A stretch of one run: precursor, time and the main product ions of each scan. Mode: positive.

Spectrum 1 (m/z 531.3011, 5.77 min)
| m/z | rel. int. |
|---|---|
| 413.308 | 100 |
| 397.311 | 96 |
| 415.322 | 96 |
| 531.306 | 95 |
| 197.081 | 54 |
| 529.355 | 46 |
| 398.313 | 40 |
| 528.352 | 29 |
| 126.024 | 26 |
| 414.315 | 26 |

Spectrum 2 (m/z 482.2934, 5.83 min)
| m/z | rel. int. |
|---|---|
| 464.282 | 100 |
| 255.097 | 38 |
| 135.083 | 30 |
| 162.113 | 29 |
| 160.043 | 26 |
| 126.020 | 25 |
| 479.270 | 23 |
| 480.265 | 22 |
| 447.262 | 21 |
| 123.054 | 21 |

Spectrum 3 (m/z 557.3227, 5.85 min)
| m/z | rel. int. |
|---|---|
| 555.310 | 100 |
| 557.322 | 87 |
| 85.028 | 10 |
| 130.049 | 10 |
| 144.104 | 9 |
| 396.306 | 8 |
| 333.206 | 8 |
| 235.168 | 6 |
| 300.117 | 5 |
| 554.303 | 5 |

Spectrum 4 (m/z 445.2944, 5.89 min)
| m/z | rel. int. |
|---|---|
| 427.284 | 100 |
| 165.091 | 88 |
| 443.268 | 53 |
| 197.140 | 37 |
| 173.098 | 36 |
| 443.339 | 31 |
| 409.269 | 29 |
| 428.287 | 29 |
| 299.196 | 28 |
| 183.116 | 27 |

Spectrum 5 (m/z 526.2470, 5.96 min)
| m/z | rel. int. |
|---|---|
| 197.082 | 100 |
| 526.248 | 36 |
| 160.045 | 10 |
| 237.112 | 9 |
| 523.316 | 9 |
| 198.088 | 8 |
| 126.021 | 7 |
| 206.046 | 7 |
| 413.313 | 7 |
| 506.320 | 7 |

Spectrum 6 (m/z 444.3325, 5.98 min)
| m/z | rel. int. |
|---|---|
| 444.331 | 100 |
| 85.028 | 14 |
| 301.236 | 14 |
| 442.271 | 8 |
| 159.121 | 8 |
| 165.089 | 7 |
| 171.117 | 7 |
| 199.151 | 7 |
| 255.170 | 7 |
| 442.337 | 7 |

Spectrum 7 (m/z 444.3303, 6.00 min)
| m/z | rel. int. |
|---|---|
| 444.332 | 100 |
| 442.353 | 73 |
| 165.093 | 18 |
| 427.288 | 17 |
| 442.303 | 17 |
| 85.029 | 16 |
| 122.026 | 16 |
| 167.088 | 15 |
| 147.082 | 13 |
| 159.117 | 13 |

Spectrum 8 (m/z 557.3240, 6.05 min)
| m/z | rel. int. |
|---|---|
| 557.324 | 100 |
| 335.218 | 13 |
| 555.312 | 12 |
| 85.029 | 10 |
| 233.186 | 5 |
| 122.028 | 5 |
| 164.039 | 4 |
| 274.112 | 4 |
| 336.220 | 3 |
| 380.278 | 3 |

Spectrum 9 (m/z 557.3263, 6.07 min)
| m/z | rel. int. |
|---|---|
| 557.324 | 100 |
| 555.307 | 19 |
| 335.223 | 12 |
| 144.099 | 6 |
| 554.292 | 6 |
| 130.084 | 5 |
| 554.228 | 5 |
| 135.115 | 5 |
| 522.321 | 5 |
| 122.027 | 4 |

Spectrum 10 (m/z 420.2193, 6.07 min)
| m/z | rel. int. |
|---|---|
| 420.225 | 100 |
| 95.083 | 28 |
| 360.174 | 23 |
| 123.115 | 23 |
| 159.117 | 23 |
| 193.124 | 23 |
| 363.093 | 21 |
| 237.180 | 20 |
| 197.140 | 19 |
| 345.149 | 19 |

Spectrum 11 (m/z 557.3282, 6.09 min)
| m/z | rel. int. |
|---|---|
| 557.325 | 100 |
| 555.309 | 26 |
| 164.040 | 7 |
| 95.089 | 6 |
| 177.093 | 6 |
| 144.099 | 5 |
| 135.085 | 5 |
| 322.179 | 5 |
| 537.343 | 5 |
| 335.215 | 5 |

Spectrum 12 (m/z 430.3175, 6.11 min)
| m/z | rel. int. |
|---|---|
| 430.315 | 100 |
| 143.087 | 13 |
| 428.297 | 12 |
| 269.212 | 11 |
| 251.201 | 10 |
| 86.096 | 9 |
| 229.197 | 9 |
| 411.286 | 8 |
| 121.099 | 7 |
| 297.207 | 7 |

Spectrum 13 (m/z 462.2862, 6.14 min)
| m/z | rel. int. |
|---|---|
| 462.288 | 100 |
| 279.226 | 44 |
| 321.177 | 40 |
| 460.276 | 32 |
| 109.100 | 31 |
| 81.070 | 29 |
| 135.124 | 27 |
| 95.085 | 26 |
| 160.044 | 26 |
| 435.033 | 25 |

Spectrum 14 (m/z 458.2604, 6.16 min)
| m/z | rel. int. |
|---|---|
| 456.331 | 100 |
| 277.217 | 31 |
| 295.229 | 24 |
| 95.086 | 13 |
| 164.040 | 12 |
| 296.231 | 10 |
| 189.110 | 9 |
| 456.268 | 9 |
| 146.028 | 8 |
| 456.225 | 8 |

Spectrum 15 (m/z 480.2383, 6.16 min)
| m/z | rel. int. |
|---|---|
| 480.237 | 100 |
| 162.020 | 12 |
| 477.246 | 11 |
| 187.147 | 10 |
| 464.285 | 10 |
| 478.309 | 8 |
| 130.054 | 8 |
| 160.046 | 8 |
| 131.088 | 8 |
| 440.190 | 8 |

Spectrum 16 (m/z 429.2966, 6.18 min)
| m/z | rel. int. |
|---|---|
| 429.301 | 100 |
| 279.226 | 60 |
| 412.289 | 59 |
| 95.084 | 52 |
| 267.177 | 50 |
| 395.261 | 50 |
| 253.202 | 48 |
| 307.150 | 47 |
| 411.290 | 47 |
| 197.133 | 46 |

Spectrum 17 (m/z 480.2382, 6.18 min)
| m/z | rel. int. |
|---|---|
| 480.240 | 100 |
| 180.036 | 17 |
| 464.290 | 15 |
| 317.208 | 13 |
| 95.087 | 11 |
| 303.236 | 10 |
| 162.021 | 10 |
| 477.240 | 9 |
| 120.011 | 9 |
| 392.221 | 9 |

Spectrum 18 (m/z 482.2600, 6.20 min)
| m/z | rel. int. |
|---|---|
| 480.239 | 100 |
| 162.022 | 58 |
| 180.035 | 53 |
| 464.277 | 43 |
| 317.210 | 28 |
| 482.261 | 28 |
| 480.312 | 21 |
| 138.023 | 21 |
| 285.077 | 19 |
| 465.294 | 19 |

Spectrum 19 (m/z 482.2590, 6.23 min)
| m/z | rel. int. |
|---|---|
| 480.236 | 100 |
| 461.192 | 69 |
| 162.022 | 64 |
| 464.282 | 52 |
| 180.031 | 51 |
| 465.287 | 23 |
| 479.202 | 23 |
| 137.059 | 20 |
| 187.152 | 19 |
| 303.233 | 19 |

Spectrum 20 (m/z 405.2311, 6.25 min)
| m/z | rel. int. |
|---|---|
| 359.189 | 100 |
| 277.217 | 34 |
| 360.189 | 24 |
| 377.196 | 12 |
| 295.230 | 10 |
| 405.231 | 9 |
| 361.201 | 7 |
| 173.114 | 7 |
| 323.255 | 7 |
| 109.066 | 6 |

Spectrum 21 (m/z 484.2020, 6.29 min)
| m/z | rel. int. |
|---|---|
| 461.189 | 100 |
| 482.346 | 54 |
| 482.254 | 38 |
| 464.276 | 27 |
| 479.197 | 23 |
| 481.233 | 19 |
| 462.199 | 17 |
| 465.282 | 17 |
| 351.186 | 16 |
| 379.114 | 14 |

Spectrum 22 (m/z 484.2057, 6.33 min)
| m/z | rel. int. |
|---|---|
| 461.188 | 100 |
| 482.349 | 76 |
| 464.289 | 54 |
| 481.281 | 29 |
| 466.318 | 28 |
| 482.244 | 23 |
| 479.199 | 22 |
| 482.291 | 21 |
| 195.141 | 20 |
| 147.114 | 18 |

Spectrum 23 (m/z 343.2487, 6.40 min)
| m/z | rel. int. |
|---|---|
| 135.114 | 100 |
| 292.126 | 82 |
| 145.060 | 71 |
| 261.116 | 71 |
| 310.150 | 66 |
| 81.073 | 64 |
| 131.083 | 64 |
| 99.082 | 62 |
| 197.138 | 62 |
| 201.021 | 59 |

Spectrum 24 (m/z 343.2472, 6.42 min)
| m/z | rel. int. |
|---|---|
| 343.245 | 100 |
| 97.065 | 34 |
| 85.027 | 27 |
| 195.107 | 24 |
| 287.225 | 24 |
| 301.143 | 23 |
| 86.035 | 21 |
| 271.131 | 20 |
| 165.096 | 19 |
| 173.096 | 19 |

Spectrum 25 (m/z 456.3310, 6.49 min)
| m/z | rel. int. |
|---|---|
| 456.331 | 100 |
| 277.220 | 16 |
| 381.270 | 14 |
| 147.117 | 13 |
| 312.292 | 12 |
| 123.117 | 11 |
| 119.083 | 10 |
| 130.047 | 9 |
| 157.105 | 9 |
| 215.173 | 9 |

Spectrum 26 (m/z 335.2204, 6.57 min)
| m/z | rel. int. |
|---|---|
| 335.220 | 100 |
| 317.213 | 13 |
| 313.194 | 12 |
| 99.077 | 12 |
| 269.071 | 10 |
| 321.699 | 10 |
| 299.097 | 10 |
| 219.094 | 9 |
| 149.139 | 8 |
| 315.103 | 8 |

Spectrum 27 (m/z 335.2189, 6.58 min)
| m/z | rel. int. |
|---|---|
| 335.218 | 100 |
| 159.033 | 10 |
| 101.100 | 10 |
| 130.101 | 10 |
| 203.096 | 10 |
| 176.157 | 9 |
| 310.157 | 8 |
| 201.078 | 8 |
| 209.116 | 8 |
| 263.887 | 8 |

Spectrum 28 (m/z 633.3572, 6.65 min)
| m/z | rel. int. |
|---|---|
| 633.359 | 100 |
| 85.028 | 5 |
| 130.087 | 5 |
| 631.338 | 4 |
| 631.288 | 4 |
| 411.260 | 4 |
| 86.098 | 3 |
| 330.174 | 3 |
| 107.084 | 3 |
| 133.104 | 2 |

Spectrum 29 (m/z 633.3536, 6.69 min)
| m/z | rel. int. |
|---|---|
| 633.355 | 100 |
| 631.323 | 8 |
| 291.197 | 7 |
| 243.141 | 7 |
| 95.088 | 7 |
| 631.372 | 7 |
| 442.291 | 7 |
| 330.174 | 6 |
| 131.083 | 5 |
| 85.035 | 5 |

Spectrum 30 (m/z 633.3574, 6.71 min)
| m/z | rel. int. |
|---|---|
| 633.359 | 100 |
| 631.307 | 9 |
| 187.147 | 8 |
| 631.382 | 8 |
| 630.326 | 8 |
| 615.378 | 7 |
| 86.096 | 7 |
| 189.117 | 7 |
| 197.131 | 7 |
| 564.735 | 7 |

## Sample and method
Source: Mus musculus
Mass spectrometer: maXis
Treatment: high-fat diet
Antibiotics: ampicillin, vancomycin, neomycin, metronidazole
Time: 11 months
Extract: ethanol-water (9:1)
Method: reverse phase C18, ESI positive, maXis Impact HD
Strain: C57Bl/6
Material: feces
Health: NASH, obesity, HCC, ABX
Project: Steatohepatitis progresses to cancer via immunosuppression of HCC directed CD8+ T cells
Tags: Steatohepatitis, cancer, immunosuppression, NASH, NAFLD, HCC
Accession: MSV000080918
